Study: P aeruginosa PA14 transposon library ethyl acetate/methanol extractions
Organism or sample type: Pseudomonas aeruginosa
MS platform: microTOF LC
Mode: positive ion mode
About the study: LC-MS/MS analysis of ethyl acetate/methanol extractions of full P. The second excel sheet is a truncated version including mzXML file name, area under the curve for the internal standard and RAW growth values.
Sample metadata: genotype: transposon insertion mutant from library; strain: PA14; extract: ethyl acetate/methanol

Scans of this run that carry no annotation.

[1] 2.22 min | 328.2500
70.068 [186]
86.103 [200]
116.077 [101]
167.084 [76]
183.155 [239]
185.169 [168]
193.098 [76]
215.142 [999]
216.145 [292]
229.157 [999]
230.166 [188]
232.106 [80]
297.214 [80]
304.188 [80]

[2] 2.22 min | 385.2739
70.068 [177]
110.074 [117]
127.089 [288]
155.089 [561]
169.138 [90]
171.113 [79]
183.158 [74]
211.144 [47]
215.143 [999]
226.158 [53]
254.154 [77]
255.136 [111]
259.144 [117]
272.166 [287]

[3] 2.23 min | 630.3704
120.088 [85]
129.107 [158]
147.080 [102]
227.099 [48]
240.137 [84]
244.134 [999]
245.138 [236]
337.191 [41]
349.127 [36]
369.193 [96]
387.208 [102]
391.200 [156]
392.201 [48]
415.224 [52]

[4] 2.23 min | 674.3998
147.082 [102]
171.109 [126]
181.102 [44]
183.166 [90]
199.113 [45]
216.120 [41]
229.122 [56]
233.133 [277]
244.134 [999]
245.137 [143]
268.173 [66]
332.164 [64]
357.116 [43]
504.252 [73]

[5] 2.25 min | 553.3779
70.071 [26]
130.053 [46]
147.080 [168]
169.137 [54]
183.154 [125]
211.149 [231]
212.145 [34]
227.106 [57]
229.161 [24]
244.135 [999]
245.131 [91]
292.205 [23]
310.215 [37]
343.201 [35]

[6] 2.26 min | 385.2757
70.069 [49]
127.091 [68]
155.088 [252]
156.088 [52]
169.138 [62]
183.151 [58]
211.145 [34]
215.144 [999]
216.147 [67]
228.108 [27]
235.122 [37]
255.138 [63]
272.165 [186]
306.673 [30]

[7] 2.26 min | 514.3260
127.095 [188]
155.087 [385]
169.140 [176]
187.072 [196]
197.134 [317]
229.158 [152]
243.141 [320]
266.118 [174]
284.130 [783]
302.141 [133]
318.167 [195]
383.202 [188]
415.222 [999]
416.228 [448]

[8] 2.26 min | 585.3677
183.154 [122]
197.132 [176]
199.117 [221]
225.126 [119]
226.118 [444]
227.113 [314]
229.127 [244]
242.157 [210]
247.140 [208]
339.205 [169]
340.187 [132]
344.189 [999]
355.160 [138]
472.246 [138]

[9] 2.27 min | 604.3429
116.077 [181]
136.080 [460]
169.137 [514]
197.132 [346]
201.126 [148]
227.106 [573]
233.133 [705]
261.128 [999]
262.134 [136]
326.176 [856]
360.194 [350]
441.238 [205]
461.241 [138]
489.240 [512]

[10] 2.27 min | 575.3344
98.061 [171]
120.085 [325]
198.127 [147]
211.151 [228]
213.128 [235]
216.101 [354]
217.136 [999]
226.125 [248]
234.116 [156]
245.131 [501]
331.165 [885]
342.184 [253]
428.217 [819]
429.222 [364]

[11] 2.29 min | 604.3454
136.080 [354]
169.137 [430]
197.133 [521]
201.127 [116]
227.108 [658]
233.133 [609]
261.129 [999]
326.176 [823]
327.177 [128]
360.195 [439]
441.239 [225]
461.244 [161]
489.238 [570]
490.235 [117]

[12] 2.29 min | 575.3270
120.084 [137]
216.103 [128]
217.137 [623]
218.137 [133]
223.157 [75]
226.123 [172]
234.111 [121]
244.141 [90]
245.133 [412]
314.144 [87]
331.169 [351]
428.218 [999]
429.220 [187]
430.222 [85]

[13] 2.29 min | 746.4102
129.103 [60]
147.112 [68]
195.079 [58]
217.138 [486]
226.161 [69]
244.170 [999]
259.085 [85]
328.133 [67]
356.125 [101]
475.198 [112]
488.291 [103]
489.293 [62]
682.360 [323]
683.366 [110]

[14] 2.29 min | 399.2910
70.071 [87]
72.087 [40]
143.122 [137]
183.151 [108]
184.139 [32]
185.125 [31]
199.086 [34]
229.159 [999]
230.167 [172]
231.160 [46]
266.131 [47]
269.171 [35]
273.170 [40]
283.206 [34]

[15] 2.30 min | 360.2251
70.068 [207]
104.060 [73]
116.076 [116]
120.082 [202]
183.086 [71]
184.133 [75]
217.135 [500]
218.148 [134]
229.158 [999]
230.164 [269]
248.119 [157]
263.148 [308]
264.152 [90]
319.689 [116]

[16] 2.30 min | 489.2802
70.069 [370]
116.076 [131]
120.084 [321]
147.079 [268]
183.145 [117]
211.154 [125]
217.138 [909]
218.143 [176]
233.129 [123]
244.134 [987]
245.123 [631]
263.150 [113]
341.182 [999]
342.192 [137]

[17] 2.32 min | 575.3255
120.089 [371]
126.059 [187]
175.094 [171]
183.152 [175]
216.104 [238]
217.131 [600]
223.166 [161]
226.119 [420]
227.070 [198]
229.155 [247]
245.131 [563]
313.157 [164]
331.164 [863]
428.214 [999]

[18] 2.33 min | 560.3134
70.067 [26]
120.085 [46]
141.106 [167]
169.101 [326]
197.130 [22]
217.137 [46]
245.117 [999]
246.121 [94]
263.139 [28]
288.174 [32]
298.159 [38]
316.167 [98]
360.192 [25]
392.185 [99]

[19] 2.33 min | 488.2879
120.084 [282]
147.081 [275]
183.150 [96]
195.116 [100]
217.136 [918]
218.142 [132]
229.154 [122]
233.132 [188]
244.132 [792]
245.128 [443]
246.128 [184]
280.135 [79]
341.184 [999]
342.183 [191]

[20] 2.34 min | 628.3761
155.086 [106]
187.077 [122]
197.127 [92]
243.137 [116]
256.134 [79]
261.148 [132]
284.127 [500]
285.133 [177]
300.161 [90]
318.175 [133]
329.177 [93]
369.209 [87]
415.223 [999]
416.222 [250]

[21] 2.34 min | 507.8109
191.085 [251]
209.106 [196]
213.124 [435]
217.121 [999]
218.123 [257]
235.121 [213]
246.125 [216]
266.135 [187]
314.179 [648]
334.187 [228]
345.175 [248]
346.157 [336]
363.183 [362]
474.217 [383]

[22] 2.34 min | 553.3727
120.088 [192]
183.154 [162]
211.144 [279]
212.106 [251]
229.156 [390]
230.119 [603]
239.155 [134]
244.132 [533]
245.119 [999]
283.143 [115]
308.164 [132]
325.190 [155]
326.182 [138]
440.247 [151]

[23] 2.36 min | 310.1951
70.069 [268]
84.083 [179]
104.096 [92]
120.084 [378]
129.103 [158]
130.092 [89]
147.117 [261]
153.102 [128]
217.137 [350]
218.144 [108]
226.157 [202]
244.168 [999]
245.142 [128]
300.169 [179]

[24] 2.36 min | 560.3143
70.068 [49]
120.082 [43]
141.105 [182]
169.101 [351]
217.135 [62]
227.107 [32]
245.118 [999]
246.122 [84]
263.141 [65]
288.168 [25]
298.157 [45]
316.171 [71]
360.195 [72]
392.187 [62]

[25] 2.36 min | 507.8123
110.071 [221]
155.098 [394]
181.100 [301]
191.082 [275]
217.122 [999]
245.100 [249]
266.129 [513]
314.172 [733]
315.173 [261]
345.170 [273]
346.156 [339]
363.181 [389]
473.238 [223]
474.218 [396]

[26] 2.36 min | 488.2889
70.068 [227]
120.088 [250]
155.086 [190]
215.146 [164]
217.136 [416]
226.157 [161]
233.132 [195]
244.134 [640]
245.132 [603]
261.124 [210]
272.156 [233]
273.163 [166]
341.184 [999]
377.196 [135]

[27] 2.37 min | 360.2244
83.061 [40]
86.099 [70]
104.057 [96]
113.074 [44]
120.065 [45]
181.099 [132]
183.154 [74]
184.081 [46]
194.129 [39]
213.161 [36]
217.146 [62]
229.158 [999]
230.160 [262]
291.145 [56]

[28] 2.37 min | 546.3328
115.096 [64]
116.069 [66]
136.081 [62]
143.121 [62]
171.113 [97]
226.120 [155]
233.133 [999]
234.132 [122]
261.129 [619]
262.135 [64]
279.138 [181]
357.208 [74]
376.201 [83]
472.248 [69]

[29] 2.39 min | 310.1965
70.068 [230]
84.082 [194]
104.057 [188]
120.085 [317]
129.107 [83]
130.093 [147]
147.117 [352]
153.112 [64]
209.130 [144]
217.138 [432]
226.160 [341]
244.169 [999]
245.170 [184]
300.176 [164]

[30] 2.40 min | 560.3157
120.087 [66]
141.105 [178]
169.101 [289]
185.168 [49]
217.137 [81]
229.156 [64]
244.134 [42]
245.117 [999]
246.117 [153]
263.143 [103]
298.155 [48]
316.169 [118]
360.191 [59]
392.186 [105]

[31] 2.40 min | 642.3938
118.090 [118]
226.119 [555]
227.120 [107]
244.128 [109]
258.116 [105]
314.179 [90]
330.167 [116]
355.162 [334]
356.165 [172]
357.186 [153]
375.190 [132]
455.218 [189]
472.240 [999]
473.252 [133]

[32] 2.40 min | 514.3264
70.067 [46]
141.064 [21]
159.081 [108]
183.152 [50]
187.074 [133]
229.158 [999]
230.165 [72]
241.130 [24]

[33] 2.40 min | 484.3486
127.092 [90]
155.083 [324]
156.085 [93]
169.138 [45]
185.168 [117]
213.165 [77]
215.144 [999]
226.159 [53]
255.141 [76]
270.188 [44]
272.161 [373]
273.162 [55]
385.249 [56]
395.240 [37]

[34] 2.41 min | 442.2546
70.067 [232]
86.097 [107]
118.090 [107]
126.083 [104]
181.065 [173]
183.151 [530]
184.158 [141]
188.116 [155]
197.131 [107]
201.136 [149]
211.154 [133]
229.159 [999]
285.107 [104]
326.212 [546]

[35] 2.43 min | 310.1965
70.067 [330]
84.084 [79]
104.056 [200]
120.086 [510]
121.086 [60]
125.076 [87]
129.107 [233]
130.088 [268]
147.118 [436]
217.137 [524]
226.161 [190]
227.148 [106]
244.169 [999]
300.176 [133]

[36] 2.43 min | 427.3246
70.069 [55]
86.099 [70]
162.094 [28]
169.138 [131]
183.154 [59]
185.168 [107]
186.167 [26]
197.133 [41]
211.148 [75]
213.166 [31]
215.143 [999]
216.145 [100]
229.159 [53]
328.229 [38]

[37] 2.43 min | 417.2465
70.068 [101]
116.074 [151]
120.087 [120]
127.091 [591]
155.086 [999]
202.111 [60]
217.141 [150]
229.162 [68]
244.169 [69]
245.138 [58]
263.141 [191]
274.160 [102]
284.151 [64]
302.155 [61]

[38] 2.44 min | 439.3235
98.065 [141]
110.078 [116]
116.071 [104]
150.089 [79]
166.097 [79]
183.154 [684]
211.149 [363]
213.124 [124]
229.160 [999]
230.162 [386]
290.189 [83]
326.209 [493]
327.206 [214]
342.137 [143]

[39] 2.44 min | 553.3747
183.150 [89]
184.111 [88]
195.082 [74]
211.146 [244]
212.109 [125]
229.157 [999]
230.157 [114]
308.170 [85]
309.149 [244]
325.190 [195]
326.203 [160]
343.201 [99]
440.250 [113]
441.243 [85]

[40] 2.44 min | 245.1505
70.070 [83]
86.085 [73]
103.058 [126]
120.083 [328]
125.069 [83]
126.047 [63]
137.086 [76]
148.081 [73]
153.073 [194]
154.076 [999]
170.101 [66]
172.110 [124]
202.129 [68]
217.134 [252]

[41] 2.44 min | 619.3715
104.057 [260]
201.114 [100]
217.135 [165]
226.161 [93]
229.103 [349]
243.142 [151]
244.167 [999]
245.139 [296]
265.160 [127]
294.155 [120]
371.213 [108]
376.171 [239]
391.234 [205]
488.289 [120]

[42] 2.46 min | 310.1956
70.069 [354]
84.083 [178]
103.052 [183]
104.056 [289]
120.088 [318]
121.088 [103]
130.092 [230]
147.115 [452]
173.145 [103]
209.141 [134]
217.137 [454]
226.157 [263]
244.167 [999]
300.176 [175]

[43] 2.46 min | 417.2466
70.067 [213]
110.072 [172]
116.078 [98]
120.084 [159]
127.091 [757]
155.086 [999]
156.092 [100]
159.091 [62]
189.088 [64]
197.140 [59]
217.133 [234]
229.134 [77]
244.154 [57]
274.158 [121]

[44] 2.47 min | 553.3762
167.087 [67]
183.154 [66]
184.113 [63]
211.148 [97]
212.107 [381]
229.160 [999]
230.163 [125]
239.148 [52]
267.136 [76]
309.151 [142]
325.193 [127]
326.189 [61]
343.205 [103]
440.256 [187]

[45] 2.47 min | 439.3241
70.067 [117]
86.098 [71]
98.062 [135]
142.131 [57]
167.159 [56]
183.151 [460]
195.121 [65]
211.148 [684]
212.154 [90]
213.125 [79]
229.160 [999]
230.167 [84]
326.213 [586]
327.220 [78]

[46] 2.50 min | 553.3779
167.085 [96]
183.152 [106]
184.113 [77]
195.080 [84]
211.149 [105]
212.107 [321]
229.160 [999]
230.162 [128]
267.141 [67]
309.151 [161]
325.193 [187]
326.185 [89]
343.200 [106]
440.255 [218]

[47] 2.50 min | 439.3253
70.067 [168]
86.098 [74]
98.063 [34]
126.059 [61]
183.153 [313]
195.113 [43]
211.148 [309]
212.142 [38]
215.137 [38]
229.160 [999]
230.158 [112]
326.212 [758]
327.211 [145]
328.213 [53]

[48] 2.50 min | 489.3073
86.103 [140]
136.083 [276]
211.145 [397]
212.153 [179]
229.159 [999]
230.156 [225]
232.115 [156]
233.135 [326]
235.147 [149]
245.130 [570]
246.139 [142]
261.126 [388]
263.144 [423]
279.141 [241]

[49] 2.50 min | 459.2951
98.060 [47]
167.125 [71]
169.138 [160]
170.145 [73]
197.132 [140]
229.155 [162]
263.143 [999]
264.144 [119]
265.153 [70]
342.181 [54]
360.196 [452]
361.195 [144]
362.207 [69]
404.202 [48]

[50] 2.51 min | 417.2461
70.067 [88]
115.089 [91]
116.076 [171]
126.054 [78]
127.091 [616]
155.086 [999]
161.115 [83]
213.091 [83]
214.109 [101]
244.119 [80]
245.136 [153]
253.104 [85]
391.123 [80]
395.091 [106]

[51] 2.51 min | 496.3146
114.093 [122]
137.085 [101]
142.123 [107]
183.082 [300]
183.151 [623]
203.982 [119]
217.135 [113]
229.157 [336]
233.106 [110]
266.114 [999]
318.129 [104]
337.189 [110]
351.205 [440]
353.139 [104]

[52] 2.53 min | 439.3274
70.069 [79]
86.103 [57]
98.063 [58]
126.058 [27]
183.155 [196]
184.157 [44]
195.116 [33]
211.148 [191]
229.159 [999]
230.165 [104]
326.213 [599]
327.213 [108]

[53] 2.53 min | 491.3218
70.070 [57]
120.082 [50]
136.079 [329]
154.080 [50]
183.152 [66]
217.134 [51]
229.160 [999]
230.162 [139]
233.134 [53]
235.151 [157]
236.150 [64]
245.132 [436]
263.136 [63]
344.179 [41]

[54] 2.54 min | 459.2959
70.068 [126]
126.061 [106]
169.135 [323]
195.115 [119]
197.132 [184]
229.157 [88]
235.114 [70]
251.134 [53]
263.143 [999]
264.146 [135]
348.198 [98]
360.195 [843]
361.192 [167]
367.672 [50]

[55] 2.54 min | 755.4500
184.109 [93]
212.106 [450]
226.123 [53]
229.159 [999]
230.160 [87]
244.134 [67]
267.133 [58]
309.149 [71]
316.156 [87]
343.206 [52]
344.183 [50]
440.257 [570]
441.258 [151]
442.260 [56]

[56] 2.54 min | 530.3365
70.068 [110]
127.087 [192]
155.087 [144]
170.063 [78]
171.112 [92]
200.077 [66]
217.140 [132]
229.160 [999]
245.136 [107]
253.124 [77]
360.194 [89]
383.229 [101]
384.233 [65]
385.158 [65]

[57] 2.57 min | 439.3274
70.068 [112]
86.097 [64]
98.062 [62]
116.075 [41]
126.059 [64]
183.154 [436]
184.158 [28]
195.117 [39]
211.149 [406]
212.149 [58]
229.159 [999]
230.162 [125]
326.212 [763]
327.216 [92]

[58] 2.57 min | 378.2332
70.069 [153]
86.102 [407]
115.058 [152]
157.064 [465]
167.086 [999]
168.084 [153]
175.078 [187]
183.153 [176]
195.084 [242]
203.076 [327]
212.107 [742]
229.160 [649]
300.124 [134]
309.150 [188]

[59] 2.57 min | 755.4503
86.101 [54]
167.085 [69]
184.112 [102]
212.108 [726]
213.109 [48]
229.160 [999]
230.161 [89]
309.155 [98]
316.157 [75]
343.202 [64]
413.207 [60]
440.257 [958]
441.256 [180]
527.249 [62]

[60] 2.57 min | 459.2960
70.068 [381]
98.067 [160]
167.124 [102]
169.136 [599]
170.140 [194]
197.130 [435]
229.159 [100]
263.143 [999]
264.144 [210]
265.145 [119]
289.137 [74]
348.196 [141]
360.193 [941]
361.212 [162]
